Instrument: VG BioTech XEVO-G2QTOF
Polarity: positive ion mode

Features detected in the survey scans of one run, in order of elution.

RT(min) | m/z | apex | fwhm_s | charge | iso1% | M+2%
12.55 | 129.065 | 1.2e2 | 5 | - | - | -
12.55 | 236.962 | 4.3e2 | 14 | - | - | -
12.55 | 234.964 | 4.2e2 | 13 | - | - | -
12.55 | 351.194 | 3.7e2 | 6 | - | - | -
12.55 | 187.124 | 2.4e2 | 4 | - | - | -
12.55 | 565.156 | 1.8e2 | 6 | - | - | -
12.55 | 102.094 | 1.5e2 | 7 | - | - | -
12.55 | 102.074 | 1.4e2 | 4 | - | - | -
12.55 | 425.150 | 1.2e2 | 5 | - | - | -
12.58 | 226.175 | 3.3e2 | 6 | - | - | -
12.58 | 200.166 | 2.4e2 | 8 | - | - | -
12.58 | 251.189 | 1.8e2 | 5 | - | - | -
12.58 | 191.958 | 1.5e2 | 5 | - | - | -
12.58 | 236.138 | 1.5e2 | 4 | - | - | -
12.59 | 254.148 | 3.6e2 | 6 | - | - | -
12.59 | 111.020 | 1.9e2 | 4 | - | - | -
12.59 | 413.179 | 1.5e2 | 5 | - | - | -
12.60 | 225.167 | 4.4e2 | 4 | - | - | -
12.60 | 182.193 | 2.2e2 | 5 | - | - | -
12.60 | 338.346 | 1.4e2 | 9 | - | - | -
12.60 | 379.146 | 1.3e2 | 7 | - | - | -
12.60 | 321.130 | 1.3e2 | 5 | - | - | -
12.60 | 202.180 | 2.7e2 | 9 | - | - | -
12.60 | 122.923 | 1.4e2 | 8 | - | - | -
12.61 | 103.130 | 1.4e2 | 7 | - | - | -
12.61 | 105.111 | 1.2e2 | 3 | - | - | -
12.61 | 154.141 | 1.2e2 | 5 | - | - | -
12.63 | 349.174 | 4.3e2 | 8 | - | - | -
12.63 | 254.156 | 3.8e2 | 5 | - | - | -
12.63 | 136.021 | 1.7e2 | 9 | - | - | -
12.63 | 425.158 | 1.3e2 | 3 | - | - | -
12.64 | 225.169 | 4.0e2 | 5 | - | - | -
12.64 | 381.168 | 2.7e2 | 2 | - | - | -
12.64 | 428.999 | 2.3e2 | 5 | - | - | -
12.64 | 100.076 | 2.0e2 | 5 | - | - | -
12.64 | 525.218 | 1.6e2 | 4 | - | - | -
12.64 | 428.984 | 1.2e2 | 6 | - | - | -
12.64 | 365.173 | 3.3e2 | 3 | - | - | -
12.64 | 335.208 | 2.5e2 | 7 | - | - | -
12.64 | 275.121 | 1.4e2 | 10 | - | - | -
12.65 | 391.048 | 1.2e2 | 3 | - | - | -
12.65 | 277.992 | 1.1e2 | 3 | - | - | -
12.66 | 189.960 | 2.0e2 | 6 | - | - | -
12.67 | 234.962 | 4.0e2 | 5 | - | - | -
12.67 | 363.158 | 3.0e2 | 7 | - | - | -
12.67 | 233.078 | 1.7e2 | 3 | - | - | -
12.67 | 336.201 | 1.1e2 | 11 | - | - | -
12.68 | 171.148 | 4.0e2 | 13 | - | - | -
12.68 | 236.140 | 2.9e2 | 3 | - | - | -
12.68 | 353.209 | 2.4e2 | 4 | - | - | -
12.68 | 102.090 | 1.4e2 | 6 | - | - | -
12.68 | 422.302 | 1.5e2 | 3 | - | - | -
12.68 | 122.097 | 1.4e2 | 8 | - | - | -
12.70 | 351.200 | 2.2e2 | 9 | - | - | -
12.70 | 187.128 | 1.8e2 | 3 | - | - | -
12.73 | 236.961 | 4.1e2 | 4 | - | - | -
12.73 | 365.178 | 2.8e2 | 4 | - | - | -
12.73 | 129.067 | 1.5e2 | 4 | - | - | -
12.73 | 409.166 | 1.3e2 | 8 | - | - | -
12.73 | 347.180 | 1.2e2 | 6 | - | - | -
12.74 | 234.965 | 4.4e2 | 5 | - | - | -
12.74 | 231.100 | 2.9e2 | 15 | - | - | -
12.74 | 122.921 | 1.3e2 | 5 | - | - | -
12.75 | 391.041 | 1.3e2 | 5 | - | - | -
12.75 | 225.165 | 1.2e2 | 5 | - | - | -
12.75 | 70.065 | 1.2e2 | 3 | - | - | -
12.76 | 86.079 | 1.3e2 | 4 | - | - | -
12.77 | 251.144 | 2.4e2 | 5 | - | - | -
12.78 | 449.105 | 3.6e2 | 3 | - | - | -
12.80 | 648.210 | 4.0e2 | 6 | - | - | -
12.80 | 153.959 | 3.7e2 | 6 | - | - | -
12.80 | 353.084 | 3.6e2 | 4 | - | - | -
12.80 | 313.907 | 3.4e2 | 7 | - | - | -
12.80 | 136.061 | 3.0e2 | 3 | - | - | -
12.82 | 158.986 | 4.9e2 | 5 | - | - | -
12.82 | 125.985 | 4.2e2 | 2 | - | - | -
12.83 | 102.033 | 3.8e2 | 4 | - | - | -
12.83 | 176.953 | 2.7e2 | 7 | - | - | -
12.84 | 183.963 | 2.9e2 | 5 | - | - | -
12.84 | 133.530 | 1.5e2 | 5 | - | - | -
12.84 | 157.995 | 1.2e2 | 6 | - | - | -
12.87 | 282.916 | 1.5e2 | 7 | - | - | -
12.87 | 190.960 | 1.3e2 | 5 | - | - | -
12.87 | 149.988 | 4.9e2 | 11 | - | - | -
12.87 | 140.950 | 4.0e2 | 5 | - | - | -
12.87 | 242.983 | 3.4e2 | 6 | - | - | -
12.87 | 125.962 | 2.0e2 | 3 | - | - | -
12.87 | 200.970 | 1.7e2 | 7 | - | - | -
12.87 | 193.005 | 1.7e2 | 4 | - | - | -
12.87 | 102.014 | 1.6e2 | 4 | - | - | -
12.88 | 158.004 | 3.6e2 | 4 | - | - | -
12.88 | 186.956 | 3.5e2 | 4 | - | - | -
12.88 | 108.961 | 2.8e2 | 4 | - | - | -
12.88 | 130.009 | 2.2e2 | 5 | - | - | -
12.88 | 109.023 | 2.0e2 | 4 | - | - | -
12.88 | 158.984 | 1.4e2 | 1 | - | - | -
12.89 | 156.993 | 2.7e2 | 1 | - | - | -
12.89 | 133.930 | 2.3e2 | 3 | - | - | -
12.89 | 166.954 | 1.2e2 | 1 | - | - | -
12.89 | 176.950 | 2.8e2 | 2 | - | - | -
